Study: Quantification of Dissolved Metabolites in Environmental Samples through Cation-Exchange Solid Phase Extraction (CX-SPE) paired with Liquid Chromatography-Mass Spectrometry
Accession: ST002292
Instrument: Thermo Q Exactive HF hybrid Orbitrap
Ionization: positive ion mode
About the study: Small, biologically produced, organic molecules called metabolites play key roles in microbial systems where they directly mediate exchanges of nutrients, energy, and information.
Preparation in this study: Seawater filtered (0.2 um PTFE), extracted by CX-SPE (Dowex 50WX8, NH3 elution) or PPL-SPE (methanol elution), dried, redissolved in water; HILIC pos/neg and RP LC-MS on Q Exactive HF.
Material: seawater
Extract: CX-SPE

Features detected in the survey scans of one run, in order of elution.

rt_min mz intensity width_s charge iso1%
5.99 318.123 6.0e4 9 - -
5.99 140.950 4.5e4 16 - -
5.99 198.113 3.0e4 9 - -
5.99 298.176 2.0e4 5 - -
6.01 492.324 7.3e4 99 - -
6.01 324.077 2.8e4 17 - -
6.01 646.174 2.8e4 12 - -
6.01 208.170 2.7e4 135 - -
6.01 130.065 2.3e4 7 - -
6.03 132.102 1.3e5 32 - -
6.03 79.042 6.0e4 21 - -
6.03 126.086 3.6e4 15 - -
6.03 95.070 3.1e4 11 - -
6.03 109.102 2.3e4 51 - -
6.03 67.030 2.2e4 15 - -
6.03 61.062 2.1e4 9 - -
6.04 127.073 1.2e5 251 - -
6.04 163.056 9.9e4 23 - -
6.04 201.131 7.9e4 11 - -
6.04 78.035 5.7e4 22 - -
6.04 153.102 4.1e4 5 - -
6.04 155.087 4.0e4 19 - -
6.04 484.058 3.8e4 16 - -
6.04 431.385 3.6e4 38 - -
6.04 157.170 3.0e4 6 - -
6.04 120.067 3.0e4 15 - -
6.04 142.521 2.8e4 9 - -
6.04 93.034 2.8e4 78 - -
6.06 257.151 9.7e4 35 - -
6.06 96.077 5.8e4 18 - -
6.06 162.103 3.1e4 208 - -
6.06 211.108 3.0e4 28 - -
6.07 119.061 1.1e5 26 - -
6.07 89.108 3.5e4 56 - -
6.09 98.088 1.1e5 27 - -
6.09 97.051 3.5e4 17 - -
6.09 113.079 3.2e4 25 - -
6.09 294.134 2.7e4 29 - -
6.09 137.107 2.7e4 67 - -
6.11 140.639 9.6e4 19 - -
6.11 141.511 8.6e4 23 - -
6.11 227.251 4.6e4 9 - -
6.11 186.222 4.1e4 114 - -
6.11 198.149 2.7e4 58 - -
6.11 150.113 2.7e4 94 - -
6.11 345.181 2.7e4 19 - -
6.11 153.077 2.4e4 89 - -
6.12 102.067 2.3e4 6 - -
6.12 357.155 2.2e4 7 - -
6.14 105.045 1.0e5 4 - -
6.14 129.041 4.7e4 14 - -
6.14 475.297 3.3e4 120 - -
6.14 388.254 2.9e4 9 - -
6.14 148.039 2.9e4 16 - -
6.14 171.084 2.8e4 11 - -
6.14 198.185 2.5e4 55 - -
6.14 344.228 2.3e4 8 - -
6.14 388.196 1.9e4 9 - -
6.14 204.124 1.7e4 6 - -
6.15 86.035 9.4e4 16 - -
6.15 127.062 5.6e4 24 - -
6.15 154.086 2.6e4 10 - -
6.15 113.060 2.3e4 26 - -
6.17 133.064 4.1e4 74 - -
6.17 179.035 2.9e4 34 - -
6.17 247.166 2.6e4 48 - -
6.17 439.211 2.4e4 8 - -
6.17 352.047 2.2e4 9 - -
6.17 339.264 2.0e4 28 - -
6.17 157.170 1.9e4 24 - -
6.17 177.113 1.7e4 12 - -
6.18 222.113 3.6e4 26 - -
6.18 421.233 2.8e4 9 - -
6.18 115.123 2.6e4 85 - -
6.18 244.118 2.2e4 9 - -
6.18 512.503 2.1e4 7 - -
6.18 184.170 1.8e4 16 - -
6.20 105.045 1.1e5 10 - -
6.20 80.948 4.4e4 42 - -
6.20 107.050 3.8e4 36 - -
6.20 167.118 2.4e4 5 - -
6.21 62.982 1.4e5 52 - -
6.21 240.142 2.7e4 6 - -
6.21 251.054 2.3e4 7 - -
6.23 228.033 3.9e4 15 - -
6.23 126.077 3.0e4 11 - -
6.23 150.091 2.4e4 9 - -
6.23 251.223 2.3e4 28 - -
6.23 258.243 2.3e4 18 - -
6.23 134.118 2.2e4 22 - -
6.23 397.398 2.1e4 19 - -
6.24 166.050 5.5e4 21 - -
6.24 294.033 3.6e4 12 - -
6.24 188.032 2.4e4 14 - -
6.24 261.121 2.3e4 30 - -
6.24 505.121 2.0e4 28 - -
6.26 398.125 3.3e4 57 - -
6.26 108.056 2.8e4 10 - -
6.26 243.134 2.0e4 20 - -
6.26 188.128 1.9e4 7 - -
6.26 371.229 1.8e4 12 - -
6.28 172.133 3.7e4 28 - -
6.28 151.033 2.0e4 25 - -
6.29 114.067 5.1e4 24 - -
6.29 406.203 2.3e4 28 - -
6.31 467.147 2.0e4 27 - -
6.32 182.081 1.8e4 12 - -
6.36 195.027 1.2e5 21 - -
6.36 103.087 8.4e4 4 - -
6.36 126.077 3.6e4 9 - -
6.36 100.087 2.3e4 26 - -
6.36 245.079 2.0e4 17 - -
6.36 286.202 1.9e4 10 - -
6.37 128.954 1.2e5 49 - -
6.37 550.709 2.8e4 25 - -
6.37 403.234 2.5e4 37 - -
6.37 113.035 2.5e4 8 - -
6.37 452.322 1.7e4 16 - -
6.37 439.211 1.7e4 6 - -
6.40 105.045 9.8e4 5 - -
6.40 315.301 3.0e4 72 - -
6.40 146.118 2.0e4 6 - -
6.40 244.264 1.9e4 23 - -
6.40 212.164 1.8e4 14 - -
6.40 82.053 1.7e4 12 - -
6.42 102.067 2.9e4 24 - -
6.42 126.055 1.8e4 10 - -
6.43 158.097 2.7e4 46 - -
6.45 407.050 2.2e4 51 - -
6.45 421.233 2.0e4 10 - -
6.45 512.504 2.0e4 22 - -
6.47 405.200 1.0e5 46 - -
6.47 137.071 2.7e4 49 - -
6.47 153.102 2.3e4 68 - -
6.47 82.945 2.3e4 21 - -
6.47 256.264 2.1e4 12 - -
6.48 292.036 8.3e4 42 - -
6.48 339.621 7.3e4 39 - -
6.48 656.253 6.5e4 30 - -
6.48 256.059 4.9e4 43 - -
6.48 152.107 2.2e4 9 - -
6.48 188.128 2.0e4 29 - -
6.50 252.049 2.6e4 40 - -
6.50 149.060 1.8e4 8 - -
6.50 194.129 1.7e4 21 - -
6.51 166.975 5.3e4 48 - -
6.51 114.055 4.8e4 27 - -
6.51 171.084 2.7e4 43 - -
6.51 101.035 2.3e4 16 - -
6.51 144.928 1.9e4 8 - -
6.51 121.040 1.8e4 9 - -
6.51 113.046 1.7e4 6 - -
6.53 199.108 1.0e5 129 - -
6.53 96.056 6.8e4 20 - -
6.53 503.124 5.6e4 38 - -
6.53 126.078 4.1e4 13 - -
6.53 120.056 3.8e4 19 - -
6.53 140.118 3.3e4 33 - -
6.53 106.066 3.2e4 12 - -
6.53 340.123 2.9e4 30 - -
6.53 132.066 2.8e4 31 - -
6.53 540.535 1.9e4 6 - -
6.54 80.050 1.1e5 266 - -
6.54 112.062 6.7e4 8 - -
6.54 123.056 4.9e4 32 - -
6.54 461.139 3.6e4 34 - -
6.54 120.081 3.1e4 38 - -
6.54 474.145 2.8e4 26 - -
6.54 358.162 2.6e4 33 - -
6.54 226.211 2.4e4 32 - -
6.54 122.060 2.4e4 71 - -
6.54 208.170 2.3e4 47 - -
6.54 144.081 2.3e4 29 - -
6.54 108.045 2.2e4 12 - -
6.54 134.097 2.1e4 16 - -
6.54 335.159 2.0e4 16 - -
6.54 245.150 1.9e4 8 - -
6.54 105.034 1.8e4 8 - -
6.56 212.033 9.2e4 42 - -
6.56 139.098 2.2e4 27 - -
6.56 124.112 1.7e4 8 - -
6.58 105.045 1.1e5 15 - -
6.58 156.102 2.9e4 57 - -
6.58 371.092 2.6e4 77 - -
6.59 115.051 1.7e4 8 - -
6.61 345.181 2.1e4 11 - -
6.62 210.074 4.9e4 17 - -
6.62 236.081 3.2e4 56 - -
6.62 232.062 2.0e4 21 - -
6.62 246.145 1.9e4 15 - -
6.64 668.156 5.2e4 7 - -
6.64 556.661 2.8e4 5 - -
6.65 155.082 4.5e4 48 - -
6.65 136.076 2.2e4 50 - -
6.65 240.142 2.1e4 26 - -
6.65 216.124 2.0e4 23 - -
6.65 315.158 1.9e4 7 - -
6.65 316.176 1.9e4 19 - -
6.65 224.092 1.9e4 20 - -
6.65 192.123 1.9e4 19 - -
